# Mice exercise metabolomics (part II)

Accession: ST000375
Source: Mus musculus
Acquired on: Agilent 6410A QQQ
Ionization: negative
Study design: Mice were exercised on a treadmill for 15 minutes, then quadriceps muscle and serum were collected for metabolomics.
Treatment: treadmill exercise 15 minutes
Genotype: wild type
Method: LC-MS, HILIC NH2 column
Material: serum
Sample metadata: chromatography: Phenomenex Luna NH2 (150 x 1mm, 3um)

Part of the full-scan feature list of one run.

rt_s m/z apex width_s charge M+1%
1832 329.095 8.2e2 48 - -
1834 712.485 9.1e2 35 - -
1834 271.089 9.0e2 46 - -
1835 234.927 1.9e3 96 - -
1835 227.203 1.3e3 6 - -
1835 121.033 8.3e2 37 - -
1837 326.030 1.0e3 35 - -
1838 209.939 1.8e3 34 - -
1838 196.906 1.2e3 33 - -
1838 284.271 8.9e2 32 - -
1839 234.008 9.3e2 12 - -
1840 274.056 1.6e3 47 - -
1841 227.208 1.2e3 6 - -
1845 332.921 8.7e2 50 - -
1846 227.204 1.5e3 69 - -
1846 256.239 1.3e3 25 - -
1846 275.109 1.0e3 26 - -
1847 197.811 1.9e3 83 - -
1847 143.111 1.9e3 76 - -
1847 209.071 1.2e3 26 - -
1847 199.174 1.2e3 43 - -
1849 285.104 2.8e3 57 1 20
1849 265.150 1.3e3 11 - -
1849 292.894 1.0e3 50 - -
1849 280.992 8.2e2 15 - -
1850 176.048 3.3e3 101 - -
1850 325.024 1.8e3 147 - -
1850 136.895 8.5e2 22 - -
1851 263.057 1.2e3 12 - -
1852 314.911 8.4e2 13 - -
1853 134.897 1.8e3 95 - -
1854 336.902 1.7e3 73 - -
1857 195.813 1.7e3 71 - -
1857 214.916 9.8e2 46 - -
1858 248.044 1.3e3 7 - -
1860 143.108 1.5e3 5 - -
1860 265.148 1.3e3 5 - -
1861 330.978 8.3e2 11 - -
1862 157.127 3.0e3 100 - -
1862 274.059 1.2e3 9 - -
1863 336.899 1.6e3 11 - -
1866 209.068 1.1e3 20 - -
1866 280.989 8.6e2 22 - -
1868 194.909 2.6e3 30 - -
1869 339.040 1.3e3 20 - -
1870 287.915 1.1e3 15 - -
1870 329.093 8.8e2 8 - -
1871 141.019 8.9e2 7 - -
1872 199.172 1.1e3 28 - -
1874 326.033 9.1e2 46 - -
1875 121.034 8.9e2 23 - -
1875 330.084 8.6e2 41 - -
1876 233.927 1.8e3 88 - -
1877 136.939 1.4e3 118 - -
1877 177.043 1.2e3 54 - -
1877 271.163 8.0e2 13 - -
1878 241.218 8.2e2 23 - -
1879 248.046 1.9e3 58 - -
1879 209.936 1.3e3 11 - -
1880 330.921 1.2e3 55 - -
1880 265.153 1.1e3 9 - -
1881 417.075 1.6e3 96 1 26
1881 256.240 1.5e3 28 - -
1881 209.070 1.2e3 67 - -
1882 194.908 2.3e3 22 - -
1883 274.054 1.4e3 52 - -
1883 336.901 1.4e3 27 - -
1883 272.886 1.1e3 22 - -
1883 271.158 8.3e2 9 - -
1884 234.925 1.5e3 55 - -
1885 124.010 8.4e2 71 - -
1886 59.016 1.0e3 82 - -
1886 250.982 9.7e2 13 - -
1887 314.908 9.1e2 52 - -
1887 250.045 8.8e2 16 - -
1890 725.997 1.1e3 44 - -
1890 199.170 1.0e3 21 - -
1892 329.095 9.1e2 48 - -
1893 325.022 1.8e3 51 - -
1893 250.979 8.8e2 12 - -
1894 235.186 1.1e3 31 - -
1894 694.958 9.3e2 65 - -
1895 283.267 3.2e3 67 - -
1896 154.950 3.2e3 42 - -
1896 312.911 1.7e3 59 - -
1896 744.955 8.6e2 23 - -
1897 336.902 1.4e3 38 - -
1897 272.886 1.2e3 32 - -
1900 193.056 2.3e3 68 - -
1900 199.808 9.2e2 18 - -
1900 280.988 8.8e2 20 - -
1900 257.927 8.4e2 58 - -
1901 199.173 9.0e2 21 - -
1901 230.990 8.4e2 29 - -
1902 209.938 1.4e3 31 - -
1902 287.914 1.1e3 39 - -
1902 330.083 8.1e2 26 - -
1903 171.141 1.7e3 82 - -
1903 274.057 1.4e3 9 - -
1903 327.019 8.1e2 11 - -
1904 194.911 1.9e3 11 - -
1904 339.036 1.4e3 39 - -
1904 284.269 8.8e2 14 - -
1905 263.058 1.6e3 53 - -
1905 233.002 1.0e3 9 - -
1909 195.812 1.6e3 18 - -
1909 274.054 1.4e3 18 - -
1909 725.493 1.0e3 37 - -
1909 121.031 9.2e2 47 - -
1909 241.220 8.1e2 6 - -
1910 199.805 1.1e3 18 - -
1911 157.126 3.0e3 56 - -
1911 258.924 2.5e3 69 1 22
1913 173.960 1.1e3 23 - -
1915 256.239 1.5e3 18 - -
1915 271.087 9.0e2 20 - -
1915 327.022 8.5e2 14 - -
1916 265.150 1.2e3 59 - -
1917 208.073 2.1e3 58 - -
1918 285.103 3.1e3 54 - -
1919 283.266 3.4e3 19 - -
1919 197.811 2.0e3 38 - -
1919 209.937 1.3e3 19 - -
1921 263.057 1.3e3 13 - -
1921 199.174 8.7e2 9 - -
1921 234.006 8.3e2 41 - -
1922 129.094 9.3e2 63 - -
1923 982.996 2.8e3 7 - -
1923 967.000 2.6e3 173 - -
1923 364.889 9.4e2 19 - -
1924 1040.040 2.3e3 23 - -
1927 154.956 3.0e3 5 - -
1927 285.110 3.0e3 5 - -
1927 157.133 2.1e3 5 - -
1927 274.062 1.4e3 5 - -
1927 345.092 1.2e3 110 - -
1928 197.818 9.7e2 5 - -
1929 283.275 2.8e3 5 1 24
1929 288.919 2.5e3 5 - -
1929 134.903 1.5e3 5 - -
1930 119.030 1.6e3 5 - -
1930 59.022 8.9e2 5 - -
1934 225.089 8.8e2 35 - -
1935 154.950 3.0e3 94 - -
1935 287.915 1.2e3 46 - -
1935 180.997 9.5e2 19 - -
1936 197.813 1.9e3 11 - -
1936 234.926 1.7e3 100 - -
1936 330.924 1.5e3 54 - -
1936 235.183 1.3e3 28 - -
1936 162.842 9.5e2 45 - -
1936 136.940 9.0e2 17 - -
1938 312.913 1.6e3 11 - -
1939 258.925 2.8e3 64 - -
1940 233.926 1.6e3 27 - -
1941 195.815 1.5e3 11 - -
1941 272.884 1.0e3 15 - -
1942 274.054 1.4e3 16 - -
1942 725.492 1.2e3 30 - -
1943 288.912 3.0e3 46 - -
1943 195.813 1.6e3 46 - -
1943 233.930 1.4e3 9 - -
1943 325.026 1.3e3 11 - -
1943 265.150 9.7e2 66 - -
1943 287.912 9.4e2 9 - -
1944 141.020 8.6e2 43 - -
1944 212.932 8.4e2 9 - -
1945 194.910 2.2e3 8 - -
1945 209.071 1.2e3 42 - -
1945 256.240 1.1e3 14 - -
1946 314.909 8.6e2 34 - -
1948 115.079 1.5e3 71 - -
1949 199.808 1.0e3 44 - -
1949 332.918 8.4e2 36 - -
1950 285.104 3.6e3 45 - -
1950 329.093 8.4e2 19 - -
1952 345.089 8.9e2 8 - -
1953 214.916 8.5e2 16 - -
1954 193.057 2.1e3 89 - -
1955 173.961 9.2e2 36 - -
1955 234.007 9.2e2 34 - -
1957 230.989 9.1e2 26 - -
1958 263.057 1.5e3 44 - -
1958 364.892 1.0e3 34 - -
1960 180.993 8.6e2 11 - -
1961 233.003 9.3e2 12 - -
1961 330.086 8.3e2 27 - -
1967 327.023 8.7e2 5 - -
1967 326.032 8.6e2 60 - -
1967 121.032 8.6e2 34 - -
1968 130.995 9.5e2 63 - -
1968 271.089 9.0e2 46 - -
1969 209.938 1.4e3 34 - -
1969 177.045 1.3e3 43 - -
1970 312.910 1.8e3 115 - -
1970 345.092 1.3e3 95 - -
1970 232.997 9.9e2 8 - -
1970 250.982 8.2e2 41 - -
1971 325.022 1.8e3 78 - -
1971 233.927 1.4e3 24 - -
